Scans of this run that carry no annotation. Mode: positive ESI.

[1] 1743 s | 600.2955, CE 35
mzs: [453.163,368.198]
intensities: [100,5]

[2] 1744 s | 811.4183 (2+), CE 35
mzs: [1222.456,1221.518,1166.419,1165.482,1164.428,1066.354,1065.303,994.337,793.970,793.139,788.450,787.769,737.391,736.570,728.125,722.999,722.355,680.952,680.043,666.437,665.817,308.322]
intensities: [8,10,5,18,18,7,8,4,7,5,14,7,20,100,5,12,7,14,60,15,11,4]

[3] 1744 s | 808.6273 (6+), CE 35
mzs: [1121.415,1120.555,1013.248,1012.490,919.513,918.649,904.611,903.556,900.467,869.105,848.066,847.117,841.421,840.767,838.163,790.633,767.331,761.161,760.171,759.533,755.487,742.818,741.971,734.090,733.017,685.428,629.105,602.806]
intensities: [7,18,100,14,40,10,9,24,13,6,9,24,10,23,6,8,11,5,72,6,5,8,22,7,8,12,7,8]

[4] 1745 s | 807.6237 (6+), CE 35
mzs: [1482.564,1120.515,1014.247,1012.890,987.286,963.022,956.974,919.640,918.907,904.150,903.358,899.975,897.067,847.591,846.816,842.431,841.177,840.539,790.237,788.231,767.235,760.949,759.823,742.426,741.641,733.008,685.178,602.749]
intensities: [4,26,5,100,6,4,6,16,34,12,17,13,5,9,19,7,9,24,6,9,9,5,67,10,16,5,10,9]

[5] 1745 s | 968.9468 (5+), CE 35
mzs: [1158.151,1120.490,1012.880,840.529,741.886,733.009,685.220]
intensities: [9,100,5,8,18,7,7]

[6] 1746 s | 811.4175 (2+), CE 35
mzs: [1223.533,1222.505,1221.458,1166.470,1165.503,1164.494,1066.471,1065.467,995.320,994.352,794.070,793.123,788.037,736.988,736.216,728.511,727.620,723.401,722.634,680.988,680.013,666.507,665.790,308.142]
intensities: [5,15,15,5,19,29,8,13,4,6,5,12,22,100,65,5,9,6,24,19,98,20,21,6]

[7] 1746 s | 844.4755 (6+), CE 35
mzs: [1482.633,1193.258,1086.481,1085.585,1072.663,1029.527,991.844,988.004,973.257,972.631,951.528,923.657,910.593,903.653,895.309,894.678,878.075,877.462,814.503,791.045,742.981,741.942,733.083,685.507,676.587,634.865,628.896,602.785]
intensities: [6,16,16,100,10,6,62,7,6,15,12,13,9,25,82,6,15,9,81,7,8,53,11,19,8,8,8,8]

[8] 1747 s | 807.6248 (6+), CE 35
mzs: [1482.726,1120.543,1050.294,1012.959,1012.264,987.546,963.205,956.519,919.479,918.738,904.432,903.513,900.645,899.814,868.890,847.035,842.537,840.789,837.769,790.472,788.357,767.206,761.295,759.915,742.117,732.911,685.388,658.741]
intensities: [7,21,6,100,13,8,7,5,32,22,5,29,5,8,7,29,11,49,7,5,6,10,5,82,34,7,15,5]

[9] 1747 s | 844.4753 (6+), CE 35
mzs: [1482.586,1193.533,1192.778,1085.536,1084.870,1072.618,1029.308,992.328,991.693,987.626,972.932,951.711,923.381,910.766,903.551,895.275,891.177,878.174,877.539,814.530,790.712,741.964,732.988,685.471,676.562,671.860,628.874,602.850]
intensities: [7,18,6,100,6,8,10,15,43,7,24,29,15,10,25,93,7,7,13,100,12,47,16,16,7,7,10,10]

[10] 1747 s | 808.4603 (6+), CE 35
mzs: [1121.101,1120.444,1013.411,1012.687,987.938,919.755,919.034,903.654,901.091,900.078,869.079,848.214,847.098,842.631,840.876,838.102,790.345,767.220,762.131,760.159,742.431,741.708,733.562,696.528,686.318,685.477,629.000,602.760]
intensities: [15,20,70,80,9,23,53,32,6,19,8,10,33,11,48,8,6,19,6,100,23,19,9,7,6,21,8,11]

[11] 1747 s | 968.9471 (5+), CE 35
mzs: [1158.675,1158.044,1120.645,1012.954,840.640,742.412,741.717,732.812,685.375,676.492]
intensities: [5,5,100,6,6,6,14,4,9,4]

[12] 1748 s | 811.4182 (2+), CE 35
mzs: [1222.530,1221.514,1165.419,1164.458,1066.476,1065.412,994.395,792.984,788.814,787.997,737.419,736.602,727.581,722.564,680.481,679.789,666.094]
intensities: [9,9,12,20,5,9,5,8,5,14,19,100,6,15,36,34,24]

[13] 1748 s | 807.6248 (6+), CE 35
mzs: [1482.758,1120.603,1072.504,1050.757,1013.327,1012.668,987.334,919.303,918.696,903.950,903.324,899.971,894.828,847.002,842.705,840.749,838.102,790.407,788.223,767.448,759.938,741.938,733.098,718.270,696.391,685.453,628.885,602.750]
intensities: [5,23,6,6,44,71,7,43,16,17,16,15,6,28,4,36,10,6,8,14,100,35,7,8,6,20,5,11]

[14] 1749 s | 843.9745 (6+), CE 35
mzs: [1482.560,1193.161,1123.171,1085.488,1073.205,1072.435,1029.518,991.731,987.471,972.734,951.736,923.498,910.789,903.448,895.210,890.878,877.642,814.822,814.198,790.551,741.913,733.008,715.168,685.456,676.557,658.755,629.035,602.872]
intensities: [5,13,7,88,6,8,5,54,8,17,18,8,12,21,100,6,26,27,47,8,45,13,6,26,5,5,6,6]

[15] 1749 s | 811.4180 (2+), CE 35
mzs: [1223.440,1222.415,1221.448,1166.521,1165.481,1164.474,1066.428,1065.368,994.375,794.010,793.229,788.887,788.128,764.103,737.787,736.942,736.262,727.951,723.470,722.594,681.487,680.460,679.722,671.390,666.133,308.195]
intensities: [5,11,12,6,20,25,11,12,5,6,9,4,21,4,5,100,51,11,6,19,4,61,39,5,37,4]

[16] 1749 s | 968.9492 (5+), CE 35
mzs: [1195.739,1158.197,1120.378,1012.701,840.619,741.912,732.932,685.248]
intensities: [5,9,100,7,7,20,5,8]

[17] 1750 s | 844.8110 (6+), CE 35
mzs: [1193.324,1123.447,1086.410,1085.557,1072.312,1029.794,992.488,991.801,987.578,973.317,972.707,951.573,923.473,910.647,904.407,903.570,895.487,894.840,877.781,814.613,813.948,790.669,742.348,741.744,732.801,685.431,676.604,628.737]
intensities: [18,8,25,89,10,7,15,53,11,9,20,15,11,8,7,29,100,15,19,87,14,13,33,31,10,25,9,8]

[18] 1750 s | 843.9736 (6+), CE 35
mzs: [1482.792,1193.724,1192.943,1085.529,1072.792,1071.938,1060.396,1053.492,992.396,991.654,987.554,972.735,951.687,923.945,923.210,910.692,903.506,895.288,877.522,815.288,814.407,810.341,790.852,741.914,715.349,685.349,676.395,628.919]
intensities: [6,9,9,100,6,8,5,6,8,38,6,21,12,8,16,16,23,91,16,8,86,5,9,33,5,13,8,9]

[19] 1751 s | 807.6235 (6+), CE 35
mzs: [1120.710,1120.107,1013.679,1012.788,987.724,980.511,963.185,919.062,903.532,899.944,894.771,869.147,847.837,846.985,840.641,838.001,790.338,767.168,760.841,759.810,742.336,741.732,732.967,696.583,685.390,676.581,628.787,602.743]
intensities: [18,8,8,100,5,4,7,48,32,16,5,5,5,24,49,7,6,6,7,64,11,13,9,5,11,6,5,5]

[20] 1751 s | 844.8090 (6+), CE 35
mzs: [1193.946,1193.163,1086.105,1085.413,1073.061,1072.304,992.549,991.776,987.402,972.991,952.712,951.755,923.600,910.943,904.572,903.614,895.452,894.848,877.832,814.536,790.891,743.034,742.010,732.887,715.281,685.304,677.039,628.685]
intensities: [14,16,62,77,10,10,19,62,8,29,7,14,18,15,8,31,100,10,26,89,11,10,54,17,14,13,11,8]

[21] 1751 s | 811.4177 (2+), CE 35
mzs: [1223.449,1222.488,1221.451,1166.569,1165.509,1164.471,1066.375,1065.384,995.418,994.372,793.524,792.707,788.984,788.076,736.975,736.273,728.334,727.503,723.565,722.655,681.523,680.488,679.788,666.897,666.048,308.173]
intensities: [5,13,17,7,25,34,9,17,5,9,13,5,6,21,99,100,11,6,5,26,4,63,65,9,36,5]

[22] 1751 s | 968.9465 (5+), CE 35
mzs: [1195.825,1158.128,1120.620,1012.781,840.787,742.006,732.963,685.487,676.540]
intensities: [5,9,100,6,6,18,6,9,4]

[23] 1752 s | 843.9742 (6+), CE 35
mzs: [1193.711,1086.026,1085.381,1072.247,1053.408,1029.584,991.872,987.524,973.076,972.412,951.672,923.445,910.622,903.614,895.344,894.671,877.676,814.461,790.693,743.084,742.343,741.712,732.991,696.534,685.421,676.473,628.908,619.931]
intensities: [10,38,49,10,6,5,57,8,22,10,15,19,8,28,100,6,16,78,12,6,14,31,9,5,24,7,11,5]

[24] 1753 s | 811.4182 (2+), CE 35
mzs: [1222.521,1221.451,1166.512,1165.510,1164.504,1066.433,1065.415,994.375,793.314,788.046,737.407,736.539,727.658,722.562,680.843,680.025,666.902,666.023]
intensities: [9,10,4,13,20,7,11,5,10,20,20,100,7,18,12,69,6,23]

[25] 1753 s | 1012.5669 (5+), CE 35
mzs: [1230.857,1194.162,1193.106,1085.441,895.095,741.812,732.797,685.291]
intensities: [7,5,100,9,10,10,5,5]

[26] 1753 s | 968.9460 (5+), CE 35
mzs: [1158.612,1157.945,1121.879,1120.644,1120.024,1012.887,840.698,741.912,732.775,685.193]
intensities: [7,4,5,100,6,5,7,18,6,7]

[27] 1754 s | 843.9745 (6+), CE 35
mzs: [1482.554,1193.259,1085.538,1072.287,991.757,987.399,972.682,951.719,923.510,910.772,903.975,903.250,896.151,895.192,877.625,814.471,791.062,742.877,741.927,733.761,732.928,696.670,685.371,677.410,676.276,658.781,628.832,602.664]
intensities: [5,15,100,11,46,7,22,13,17,12,6,16,7,82,17,64,5,5,43,5,6,4,18,5,6,4,6,5]

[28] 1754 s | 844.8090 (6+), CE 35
mzs: [1193.349,1085.806,1085.075,1072.821,992.349,991.603,987.413,973.298,972.521,951.803,923.477,910.801,903.629,895.898,895.156,877.985,814.465,791.229,790.364,742.956,741.929,733.107,715.194,685.421,677.546,676.497,628.955,602.645]
intensities: [18,100,7,8,32,33,7,13,21,24,10,10,26,23,74,13,82,9,7,7,59,9,7,18,9,9,9,9]

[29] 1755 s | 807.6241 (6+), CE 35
mzs: [1120.442,1050.384,1012.897,988.171,987.378,956.754,919.067,903.923,903.286,900.509,899.851,869.409,868.761,846.898,842.600,840.576,838.293,767.344,759.872,741.963,733.849,732.799,685.803,685.133,658.772,602.770]
intensities: [18,7,100,4,5,11,47,13,16,6,11,5,5,22,8,32,9,8,81,31,4,9,6,12,9,5]

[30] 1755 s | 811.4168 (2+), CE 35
mzs: [1222.521,1221.455,1166.529,1165.442,1164.451,1066.445,1065.402,995.364,994.476,793.983,793.108,788.493,787.805,736.972,736.345,727.862,722.661,680.988,680.063,666.952,666.073,308.125]
intensities: [14,18,7,20,31,8,12,4,6,6,8,17,15,91,80,13,29,14,100,4,37,5]

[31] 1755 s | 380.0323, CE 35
mzs: [312.002,311.168,310.126]
intensities: [100,38,11]

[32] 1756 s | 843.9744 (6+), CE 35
mzs: [1193.219,1085.629,1073.177,1072.294,1015.621,992.093,991.444,987.175,972.680,952.228,951.459,923.543,910.758,904.639,903.551,895.352,878.240,877.591,814.492,810.511,790.817,742.481,741.770,733.092,715.262,685.284,628.925,602.750]
intensities: [16,100,8,11,7,35,24,8,26,7,15,10,9,6,26,97,9,17,90,8,16,12,30,12,7,28,10,9]

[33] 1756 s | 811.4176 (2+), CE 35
mzs: [1222.574,1221.480,1166.425,1165.440,1164.436,1066.395,1065.390,995.401,994.344,793.552,788.877,788.081,736.970,736.248,728.256,727.586,722.622,681.082,680.353,679.732,666.069,308.166]
intensities: [11,13,6,21,27,9,15,5,7,11,6,24,100,64,4,7,24,14,55,45,34,5]

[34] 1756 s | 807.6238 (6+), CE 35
mzs: [1121.169,1120.445,1013.625,1012.785,1006.910,987.358,963.689,956.792,918.959,904.085,903.324,900.024,868.767,848.087,847.017,840.746,837.982,790.446,788.131,767.371,759.872,741.885,732.924,685.347,676.430,628.743,602.687,527.505]
intensities: [5,14,8,100,5,5,4,6,47,9,16,9,4,7,32,47,8,6,6,12,58,32,9,11,6,8,8,4]

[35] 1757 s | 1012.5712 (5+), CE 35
mzs: [1230.956,1193.367,1192.731,1085.526,895.043,741.880,733.055,685.398]
intensities: [8,100,13,11,10,14,7,6]

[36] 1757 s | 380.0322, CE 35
mzs: [311.973,311.180,310.167]
intensities: [100,50,15]

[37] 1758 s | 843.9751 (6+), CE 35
mzs: [1482.673,1194.034,1193.031,1085.662,1085.013,1072.258,1029.784,1029.113,992.572,991.723,987.640,972.752,951.606,923.524,910.809,904.050,903.408,896.300,895.265,877.650,815.861,814.433,790.589,741.855,732.915,715.045,685.921,685.237]
intensities: [7,6,13,68,23,13,7,6,5,58,7,26,18,15,13,15,22,5,100,21,7,99,11,57,11,8,7,18]

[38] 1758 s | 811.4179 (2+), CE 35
mzs: [1222.493,1221.443,1166.580,1165.526,1164.528,1066.409,1065.347,994.368,793.143,788.991,788.040,737.441,736.581,727.828,722.649,680.572,679.875,666.908,666.103,308.248]
intensities: [7,10,5,15,22,5,8,5,9,6,18,21,100,6,17,32,42,5,22,5]

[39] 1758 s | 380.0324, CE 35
mzs: [311.930,311.118,310.084]
intensities: [100,27,7]

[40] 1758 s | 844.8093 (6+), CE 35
mzs: [1193.240,1123.208,1085.877,1085.247,1072.708,992.322,991.515,987.184,973.344,972.690,952.451,951.702,923.899,910.568,904.587,903.613,895.649,894.949,878.001,814.535,790.692,742.325,741.719,733.152,685.321,677.458,628.775,602.620]
intensities: [15,7,98,27,7,40,24,7,8,16,6,15,10,9,7,23,78,34,19,100,9,22,33,15,22,6,7,7]

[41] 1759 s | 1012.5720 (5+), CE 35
mzs: [1268.488,1230.845,1194.106,1193.106,1085.387,895.119,742.401,741.748,733.015,685.417]
intensities: [5,11,7,100,7,9,4,12,5,9]

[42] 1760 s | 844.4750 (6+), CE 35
mzs: [1193.157,1122.888,1086.227,1085.524,1073.097,1072.293,992.356,991.627,987.575,972.823,951.877,923.594,910.656,903.603,895.718,895.113,877.747,814.467,790.681,741.965,733.502,732.844,715.475,685.287,677.547,676.492,671.823,602.731]
intensities: [20,6,22,85,8,17,22,33,10,21,13,15,7,23,37,67,24,100,11,41,8,7,10,21,8,11,6,12]

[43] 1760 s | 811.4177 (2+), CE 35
mzs: [1222.442,1221.450,1166.506,1165.487,1164.477,1066.370,1065.362,994.337,793.986,793.157,788.089,737.431,736.543,727.681,723.044,722.309,680.875,680.046,666.064]
intensities: [8,10,4,14,20,6,8,4,4,7,16,13,100,6,12,9,9,65,23]

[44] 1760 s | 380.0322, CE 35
mzs: [311.973,311.126,310.189]
intensities: [100,32,12]

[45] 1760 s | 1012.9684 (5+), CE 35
mzs: [1230.894,1193.158,1192.547,1085.351,895.155,741.810,685.219]
intensities: [11,100,5,6,5,12,8]

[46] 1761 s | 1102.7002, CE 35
mzs: [1084.527,1083.645,1074.550,1044.393,1043.309,989.389,971.513,893.263,892.302,891.339,666.209,665.231,648.311,647.229,633.226,619.425,608.320,607.160,599.279,514.180,505.317,504.251,486.296,485.255,392.240,391.310,372.199,339.074]
intensities: [41,17,4,26,4,4,6,10,9,4,99,100,28,31,4,4,12,11,4,9,4,5,33,28,7,10,5,12]

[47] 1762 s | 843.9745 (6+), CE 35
mzs: [1193.250,1086.013,1085.342,1072.877,1072.042,992.538,991.660,972.758,951.590,923.489,911.267,910.641,903.654,895.891,895.109,877.639,814.411,810.290,741.929,732.966,715.206,686.012,685.195,677.678,628.753,620.013,602.541,565.312]
intensities: [24,40,88,10,11,12,56,39,25,38,7,12,46,13,100,28,87,7,53,18,10,11,14,7,13,7,12,7]

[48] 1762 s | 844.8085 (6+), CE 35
mzs: [1193.233,1085.753,1085.027,1072.571,991.887,973.094,952.148,951.458,923.630,910.808,904.436,903.503,895.385,891.089,878.151,877.549,814.545,810.552,790.730,743.073,741.997,733.018,729.673,696.364,685.763,685.147,676.609,629.012]
intensities: [9,100,7,14,51,16,9,6,11,13,6,18,99,6,8,13,91,10,11,9,53,11,6,6,13,13,8,10]

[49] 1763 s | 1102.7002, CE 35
mzs: [1084.666,1084.046,1044.416,989.074,971.359,893.348,892.502,835.353,666.269,665.240,648.252,647.247,608.271,607.349,504.327,487.266,486.200,485.322,339.215]
intensities: [31,10,22,4,5,5,10,4,100,68,24,21,10,12,5,5,23,20,9]

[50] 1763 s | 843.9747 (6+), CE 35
mzs: [1193.704,1193.102,1085.969,1085.340,1072.997,992.319,991.578,987.323,972.868,952.115,951.514,923.540,910.752,903.593,895.400,894.632,877.799,814.484,790.920,742.420,741.757,732.849,715.375,696.347,685.827,685.126,677.696,676.554]
intensities: [14,11,69,47,9,30,35,14,29,11,10,13,15,29,100,9,18,94,12,23,36,9,12,9,14,17,10,8]

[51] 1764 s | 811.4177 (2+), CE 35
mzs: [1222.466,1221.476,1166.467,1165.490,1164.477,1066.392,1065.284,994.339,793.956,793.062,788.391,787.712,737.460,736.560,727.666,722.696,680.413,679.777,666.850,666.047]
intensities: [10,10,5,16,20,8,9,6,4,7,13,7,17,100,5,20,47,34,5,22]

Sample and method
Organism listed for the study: Spinacia oleracea
Instrument: LTQ-FT (Thermo Fisher Scientific)
This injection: organism: Spinacia oleracea; cultivar: Nihon; tissue: leaf; treatment: UV cut film
